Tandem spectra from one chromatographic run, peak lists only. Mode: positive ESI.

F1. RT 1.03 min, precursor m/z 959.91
959.97 100
179.02 6
960.11 6
227.95 5
896.16 5
798.62 5
334.20 4
116.99 4
845.75 4
846.58 4
793.10 4
880.66 4
782.08 4
818.86 4
672.67 4
830.15 4
717.57 4
101.24 4
858.75 4
783.05 4
911.09 4

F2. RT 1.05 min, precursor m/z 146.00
123.99 100
116.01 98
107.00 64
97.99 53
114.99 44
105.98 35
125.01 33
146.12 25
108.49 20
134.92 19
99.49 19
108.00 18
90.48 16
117.50 15
115.49 15
135.50 14
90.62 9
122.50 9
126.50 9
106.98 9
108.99 9
99.99 8
124.99 8
146.01 8
106.51 8
117.00 8
124.49 8
107.50 8
130.02 8
88.50 7
98.99 7
100.11 7
134.98 7
136.93 7
85.13 7
110.00 7

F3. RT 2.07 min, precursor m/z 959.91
959.97 100
821.23 8
846.08 8
914.55 8
875.16 8
799.13 8
823.77 7
894.21 7
899.01 7
656.86 7
417.22 7
505.76 7
315.15 6
709.60 6
865.60 6
881.65 6
836.69 6
960.10 6
957.99 6

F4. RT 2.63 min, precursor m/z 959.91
959.96 100
769.76 10
849.89 9
649.77 9
841.36 8
940.02 8
364.82 8
687.80 8
898.80 8
823.65 8
843.86 8
150.68 8
693.66 8
784.23 8
923.72 8
564.02 7
818.50 7
805.90 7
860.23 7
750.88 7
786.69 7
650.20 7
804.59 7
828.78 7
922.59 5
957.98 5

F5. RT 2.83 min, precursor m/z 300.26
300.28 100
162.97 7
263.74 6
140.14 5
240.99 3
220.93 3
258.03 3
235.17 3
222.09 3
227.08 3
300.22 3
280.15 3
171.13 3
130.20 3
231.20 3
300.47 3
45.60 2
104.66 2
219.95 2
244.23 2
218.48 2
262.88 2
275.26 2
197.97 2
256.79 2
259.10 2
280.17 2
180.99 2
202.04 2
258.93 2
114.07 2
141.14 2
297.14 2
150.18 2
187.09 2
215.94 2

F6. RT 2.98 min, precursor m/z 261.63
183.14 100
184.14 21
244.13 18
253.13 13
261.64 12
202.04 11
185.12 11
261.26 10
185.03 10
261.96 10
183.04 10
198.47 9
207.19 9
243.61 9
138.54 9
146.40 9
181.08 8
205.57 8
221.61 8
237.84 8
246.11 8
142.02 8
144.21 8
215.51 8
216.23 8
243.64 8
162.97 8
208.88 8
252.64 8
178.99 8
231.65 8
212.98 8
241.09 8
253.63 8
260.12 8
207.00 8

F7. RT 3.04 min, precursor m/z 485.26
485.29 100
130.68 90
435.32 65
376.17 61
384.59 61
430.84 60
189.13 58
391.83 57
345.16 56
213.16 55
335.59 55
466.32 55
166.12 54
235.13 54
413.26 52
325.18 50
453.06 50
288.94 48
379.22 48
468.33 48
95.67 45
443.56 45
251.90 44
305.17 44
425.25 44
275.13 43
405.22 43
411.18 43
441.30 43
178.93 42
448.53 42
470.29 42
485.26 39

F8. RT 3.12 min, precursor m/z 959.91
959.97 100
960.07 10
876.72 9
832.73 8
869.70 8
897.82 8
798.34 7
883.72 7
928.15 7
596.92 7
480.90 7
626.93 7
700.82 7
881.91 7
440.89 7
477.85 7
699.90 7
910.90 7
812.23 6
817.76 6
846.66 6
614.03 6
906.16 6
958.01 6
755.70 6
821.27 6
861.62 6
888.84 6
959.77 6
877.40 5
226.95 4

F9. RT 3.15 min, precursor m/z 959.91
959.97 100
898.86 7
829.84 7
848.69 6
401.21 6
564.82 6
578.08 6
58.96 6
548.87 6
242.93 6
303.16 6
767.68 6
844.55 6
856.84 6
862.12 6
544.80 6
764.79 6
907.89 6
489.26 6
750.01 6
789.27 6
960.13 6
543.82 5
876.22 5
900.33 5
413.26 5
821.72 5
875.26 5
883.33 5
897.65 5
846.72 5
919.92 5
302.20 5
725.79 5
815.71 5
854.78 5

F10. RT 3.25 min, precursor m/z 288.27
288.29 100
286.31 8
162.98 8
217.00 7
263.07 7
249.91 7
220.94 6
233.19 6
197.03 6
144.11 6
195.14 6
252.24 6
149.10 6
202.49 5
256.96 5
259.26 5
288.13 5
121.62 5
285.27 5
139.61 5
173.10 5
202.01 5
52.00 5
60.77 5
150.13 5
120.10 4
148.45 4
220.73 4
255.84 4
288.23 4
101.02 4
159.06 4
225.98 4
59.69 4
140.11 4
129.06 4

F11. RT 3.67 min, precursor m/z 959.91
959.96 100
846.71 9
285.14 9
804.41 9
960.26 9
843.69 8
226.95 8
956.74 8
686.87 8
699.25 8
799.66 8
960.12 8
826.72 7
858.21 7
568.90 7
797.08 7
805.86 7
887.35 7
872.71 7
834.20 7
850.31 7
913.80 7
413.69 6
796.73 6
899.60 6
523.95 6
881.73 6
661.39 6
682.56 6
763.86 6
870.94 6
918.05 6
877.68 6
868.73 5
889.04 5

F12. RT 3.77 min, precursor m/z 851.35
437.20 100
438.20 26
439.20 12
809.01 6
440.20 4
615.91 4
677.01 4
707.22 4
729.69 4
246.76 4
418.19 4
729.92 4
796.79 4
398.74 4
436.29 4
798.35 4
807.99 4
296.18 3
633.11 3
717.78 3
734.40 3
133.98 3
457.00 3
740.23 3
301.98 3
723.75 3
792.21 3
601.80 3
702.72 3
710.64 3
286.91 3
362.86 3
390.22 3
696.69 3
782.01 3
816.26 3

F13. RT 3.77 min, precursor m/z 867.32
453.17 100
454.18 28
455.17 11
437.19 8
453.00 7
456.18 6
305.90 6
452.84 6
747.90 5
705.82 5
380.87 5
285.10 5
449.25 5
711.66 5
264.93 4
786.06 4
321.69 4
711.71 4
759.19 4
448.63 4
354.92 4
454.26 4
478.81 4
804.70 4
438.20 3

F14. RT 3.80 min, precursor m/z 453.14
453.17 100
397.43 5
309.19 4
222.09 4
324.14 4
339.39 4
112.49 3
266.98 3
444.36 3
135.08 3
348.59 3
175.86 3

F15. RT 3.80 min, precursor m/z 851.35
437.20 100
438.20 29
809.00 11
155.97 9
437.26 9
691.72 9
716.82 9
851.30 8
781.81 8
368.60 8
439.21 8
740.74 7
809.05 7
116.43 7
389.05 6
584.87 6
851.41 6
708.84 6
695.03 6
608.84 6
742.98 6
468.85 6
576.86 6
159.30 5
657.98 5
693.80 5
807.99 5

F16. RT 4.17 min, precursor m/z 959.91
959.96 100
879.15 8
226.96 7
490.01 7
840.23 7
925.79 7
880.68 7
845.59 7
870.93 7
893.34 7
844.02 6
879.44 6
804.31 6
785.59 6
821.72 6
844.12 6
956.67 6
381.15 6
879.86 6
867.47 6
955.22 6
917.15 6
769.23 5
823.91 5
856.84 5
861.72 5
816.76 5
831.63 5
649.83 5
764.77 5
860.20 5
875.59 5
884.18 5
695.02 5
861.60 5
902.37 5

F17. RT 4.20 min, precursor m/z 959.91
959.97 100
960.07 8
823.63 8
51.90 7
351.18 6
908.91 6
855.17 6
101.00 6
885.69 6
893.93 6
903.22 6
438.19 6
697.62 6
824.79 6
835.67 6
420.86 5
882.30 5
650.76 5
859.84 5
882.70 5
886.19 5
898.92 5
221.40 5
291.15 5
488.88 5
897.66 5
957.81 5
486.03 5
842.80 5
680.27 5
778.65 5
825.71 5
802.97 4
865.78 4
801.66 4

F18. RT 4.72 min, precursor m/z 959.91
959.97 100
872.32 8
769.91 8
835.16 8
852.72 7
869.29 7
873.12 7
407.25 7
789.78 7
558.77 7
646.73 7
892.63 6
915.85 6
677.20 6
866.90 6
870.39 6
920.81 6
752.76 6
823.61 6
830.92 6
854.83 6
311.12 6
575.80 6
647.81 6
774.47 6
776.74 6
915.27 6
540.42 5
950.21 5
960.13 5
552.92 5
845.19 5
886.83 5
902.73 4

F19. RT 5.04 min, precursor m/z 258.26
258.28 100
239.01 15
256.30 13
240.92 11
214.89 10
183.02 8
242.54 8
215.03 8
186.92 8
214.57 8
254.96 8
180.04 8
208.06 8
178.11 8
179.97 8
234.87 8
178.98 8
247.62 8
141.10 7
219.36 7
256.15 7
189.16 7
197.97 7
74.32 7
192.94 7
232.18 7
234.36 7
241.95 7
174.06 7
175.04 7
214.92 7
232.92 7
256.27 7
220.23 7
230.94 7
237.22 7

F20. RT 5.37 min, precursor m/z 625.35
625.39 100
424.90 13
547.77 10
492.89 10
195.96 10
287.01 9
456.84 9
441.31 9
563.14 8
581.59 8
403.23 8
607.76 8
288.91 8
226.95 8
456.30 8
85.69 8
386.82 8
487.76 8
562.76 8
411.30 7
601.09 7
563.79 7
371.17 7
486.17 7
385.23 7
419.88 7
515.87 7
177.01 7
512.82 7
220.91 6
269.96 6
444.82 6
488.88 6
418.88 5

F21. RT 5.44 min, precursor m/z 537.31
537.34 100
490.85 10
537.40 10
459.85 8
470.83 8
219.14 7
534.86 7
242.97 7
414.04 7
201.09 7
357.45 7
497.99 7
424.20 7
441.31 7
454.18 7
497.07 7
476.05 7
498.48 6
520.04 6
136.05 6
214.02 6
348.66 6
264.93 6
371.16 6
460.59 6
498.86 6
516.78 6
534.38 6
329.25 6
515.85 6
107.97 5
178.92 5
261.12 5
535.43 5
327.00 5
216.92 5

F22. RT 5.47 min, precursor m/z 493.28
493.32 100
288.92 15
171.07 12
387.00 10
413.26 9
158.38 8
349.93 8
419.18 8
356.90 8
194.94 7
412.88 7
227.95 7
299.49 7
265.18 7
395.20 7
442.22 6
491.23 6
322.89 6
423.86 6
438.19 6
493.63 6
440.85 6
282.90 6
350.90 6
378.99 6
470.18 6
477.82 6
322.84 6
377.19 5
401.14 5
493.14 5

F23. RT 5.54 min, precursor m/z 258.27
258.28 100
256.27 29
189.17 11
164.39 8
208.99 8
59.09 7
256.33 7
209.61 7
112.49 7
257.96 7
83.04 6
145.75 6
118.24 6
91.07 6
234.95 6
239.22 6
164.99 6
197.96 6
175.09 6
180.98 6
184.02 6
214.92 6
229.12 6
238.95 6
256.10 6
215.04 6
215.10 6
224.88 6
66.16 6
224.20 6
233.05 6
188.02 5
218.96 5
227.12 5
242.62 5
250.01 5

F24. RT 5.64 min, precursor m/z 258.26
258.28 100
256.30 30
256.26 11
167.18 10
204.01 10
258.10 9
221.96 9
238.09 9
178.99 9
236.68 9
168.82 9
215.44 9
256.17 9
64.78 8
188.99 8
243.89 8
127.15 8
199.64 8
214.10 8
221.12 8
240.98 8
242.88 8
148.12 8
170.01 8
78.43 7
197.98 7
157.03 7
182.99 7
179.97 7
143.88 7
157.28 7
194.63 7
77.62 7
139.31 7
163.07 7
213.92 7

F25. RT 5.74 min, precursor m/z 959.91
959.96 100
846.77 8
852.21 8
226.95 8
488.82 8
868.77 7
484.36 7
795.85 7
879.69 7
910.59 6
941.01 6
882.86 6
735.29 6
766.18 6
811.21 6
896.77 6
903.14 6
753.36 6
850.05 6
867.19 6
891.72 6
867.25 6
902.63 6
274.17 5
752.12 5
785.83 5
774.91 5
928.91 5
223.09 5
892.72 5
53.72 5
784.78 5
807.02 5
419.87 5
704.44 5
726.78 5

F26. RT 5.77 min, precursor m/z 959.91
959.97 100
836.75 6
871.28 5
919.29 5
385.26 5
378.18 5
756.94 4
258.29 4
687.82 4
814.80 4
819.81 4
884.21 4
912.77 4
226.94 4
907.29 4
852.87 4
864.18 4
959.84 4
158.97 4
417.26 4
608.89 4
775.64 4
885.83 4
644.07 4
766.63 4
939.97 4
888.77 3
679.12 3

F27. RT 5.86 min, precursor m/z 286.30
286.31 100
284.29 18
220.94 15
266.30 10
223.78 9
191.02 9
74.08 9
284.15 9
177.05 8
187.18 8
201.51 7
207.13 7
223.95 7
284.12 6
138.34 6
270.27 6
216.90 6

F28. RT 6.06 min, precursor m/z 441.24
441.26 100
371.16 12
308.91 10
431.79 9
438.78 9
425.02 8
438.07 8
439.25 8
344.43 8
324.48 8
441.01 8
51.31 7
302.92 7
373.17 7
372.21 7
123.13 7
158.96 7
401.14 7
133.08 7
381.02 7
439.19 7
309.09 7
407.23 7
438.26 7
287.84 7
107.97 6
361.20 6
398.14 6
300.03 6
328.90 6
376.87 6
232.14 6
439.42 6
441.14 6
288.92 5
304.89 5

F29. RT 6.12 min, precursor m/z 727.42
727.46 100
430.94 8
682.36 7
75.84 7
88.36 7
646.83 7
298.90 7
521.85 7
199.09 6
721.90 6
570.93 6
586.91 6
590.10 6
687.43 6
727.59 6
414.15 6
350.90 6
514.87 6
655.82 5
380.84 5
529.82 5
641.35 5
626.32 5
541.90 4

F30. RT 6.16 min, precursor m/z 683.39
683.43 100
226.95 4
321.03 3
611.78 3
107.96 2
549.82 2
288.92 2
683.29 2
683.67 2
473.90 2
636.78 2
681.49 2
661.75 2
188.03 2
493.93 2
536.33 2
587.79 2
683.19 2
546.97 2
635.79 2
672.40 2
304.89 2
367.87 2
574.74 2
243.11 2
292.89 2
441.31 2
189.46 2
268.98 2
270.98 2
664.45 2
123.95 2
414.86 2
437.80 2
500.39 2
507.03 2

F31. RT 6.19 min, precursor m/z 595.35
595.38 100
509.28 12
262.10 7
568.12 6
171.07 6
265.97 6
226.13 5
230.11 5
502.91 5
375.22 5
375.87 4
501.89 4
263.12 4
394.80 4
458.15 4
468.79 4

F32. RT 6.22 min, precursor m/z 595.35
595.38 100
509.28 11
220.94 8
245.11 7
425.94 7
308.87 6
227.13 6
592.77 6
469.85 6
593.68 6
461.88 6
531.79 6
595.47 6
331.18 5
390.87 5
510.13 5
523.88 5
592.41 5
595.73 5
235.14 5
277.14 5
341.14 5
366.73 5
497.83 5
226.94 5
450.88 5
469.25 5
510.26 5
524.83 4

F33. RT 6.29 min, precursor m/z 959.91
959.97 100
226.95 13
841.78 10
298.93 9
128.58 9
320.87 8
362.92 7
891.33 7
859.81 7
398.90 7
817.48 7
475.89 7
737.67 7
875.33 7
938.74 7
800.46 6
907.37 6
912.30 6
814.43 6
903.35 6
909.25 6
301.18 6
602.21 6
804.70 6
720.41 6
889.70 6
904.85 6
826.84 6
863.37 6
876.66 6
721.26 6
833.72 6
960.14 5
774.76 5
894.73 5
957.98 4

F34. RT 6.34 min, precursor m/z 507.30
507.33 100
288.91 3
155.07 3
507.01 3
381.19 3
226.95 3
473.00 3
507.24 3
244.27 2
507.43 2
507.16 2
410.76 2
140.98 2
251.07 2
257.14 2
269.07 2
371.23 2
400.82 2
171.05 2
172.06 2
243.12 2
185.08 2
319.16 2
312.05 2
349.85 2
401.31 2
444.40 2
92.22 2
446.60 2
477.56 2
371.18 2
457.21 2
223.09 2
371.15 2
372.16 2
453.01 2

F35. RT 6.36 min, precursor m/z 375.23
375.25 100
375.21 10
262.18 8
193.13 8
199.14 7
251.99 7
375.17 7
263.12 7
336.83 7
315.18 7
227.94 7
258.92 7
354.24 7
299.19 6
140.06 6
262.93 6
359.17 6
220.94 6
357.02 6
373.19 6
185.13 6
243.94 6
262.04 6
148.12 6
269.25 6
294.19 5
144.09 5
288.92 5
342.22 5
369.99 5
372.18 5

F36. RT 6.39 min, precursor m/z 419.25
419.28 100
419.18 17
357.89 2
284.70 2
208.45 2
156.92 2
348.19 2
391.72 2
413.98 2
236.54 2
285.11 2
293.14 2
377.21 2
279.93 2
203.09 2
353.25 2
346.36 1
216.92 1
354.20 1
128.15 1
288.04 1
399.32 1
319.10 1
83.76 1
294.13 1
350.89 1
172.87 1
248.41 1
142.07 1
270.20 1
326.89 1
333.15 1
349.24 1
372.87 1
319.17 1
358.05 1

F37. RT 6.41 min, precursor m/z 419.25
419.28 100
419.19 19
149.02 6
419.35 5
350.89 4
177.11 4
137.99 4
128.15 3
293.09 3
293.21 3
419.45 3
127.03 3
349.84 3
351.92 3
387.56 3
107.97 3
373.18 3
197.03 3
291.12 3
340.86 3
372.87 3
314.08 3
325.09 3
271.19 3
376.17 3
179.11 3
303.33 3
150.03 3
293.92 3
267.17 3
303.93 3
377.22 3
417.11 3
217.17 2
385.79 2
376.86 2

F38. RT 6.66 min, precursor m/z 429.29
429.32 100
226.95 57
426.77 19
264.16 14
140.05 12
324.32 11
135.09 10
347.05 10
290.95 10
213.19 9
303.98 9
321.13 9
330.18 9
427.28 9
285.30 8
322.91 8
331.22 8
353.85 8
355.17 8
336.26 8
291.20 8
292.90 8
182.66 8
315.05 8
364.06 8
423.59 8
363.54 7
350.95 7
353.43 7
429.23 7
319.19 7
350.90 7
427.19 7
429.06 7
227.95 6
429.11 5

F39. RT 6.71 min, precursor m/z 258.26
258.28 100
240.26 11
148.59 8
190.19 8
215.05 7
157.08 6
232.94 6
229.01 6
85.29 6
117.09 6
252.90 6
102.99 6
242.09 6
180.98 6
223.13 6
52.88 6
107.09 6
142.10 6
162.97 6
218.93 6
244.42 6
256.25 6
125.99 5
128.95 5
165.16 5
256.28 5
258.66 5
142.71 5
144.00 5
163.23 5
232.03 5
239.16 5
120.98 5
236.93 5
115.11 5
197.02 5

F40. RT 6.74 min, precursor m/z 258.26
258.28 100
256.30 10
256.26 9
258.35 8
197.98 7
198.74 6
212.89 6
212.45 6
179.11 5
230.94 5
205.53 5
240.28 5
215.99 5
112.26 5
200.00 5
245.10 5
258.31 5
202.17 5
77.58 5
146.07 5
258.12 5
123.95 5
179.00 5
114.12 4
232.01 4
168.92 4
215.03 4
220.90 4
242.89 4
250.94 4
133.08 4
149.07 4
256.52 4
152.16 4
189.16 4
233.92 4

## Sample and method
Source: Cyanobacteria
Instrument: maXis
Preparation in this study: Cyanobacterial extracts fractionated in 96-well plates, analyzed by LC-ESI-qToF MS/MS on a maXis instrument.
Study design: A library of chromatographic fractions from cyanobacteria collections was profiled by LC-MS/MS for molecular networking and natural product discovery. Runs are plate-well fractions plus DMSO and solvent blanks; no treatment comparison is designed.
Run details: method: LC-ESI-qToF MS/MS, maXis
Project: Cyanobacteria
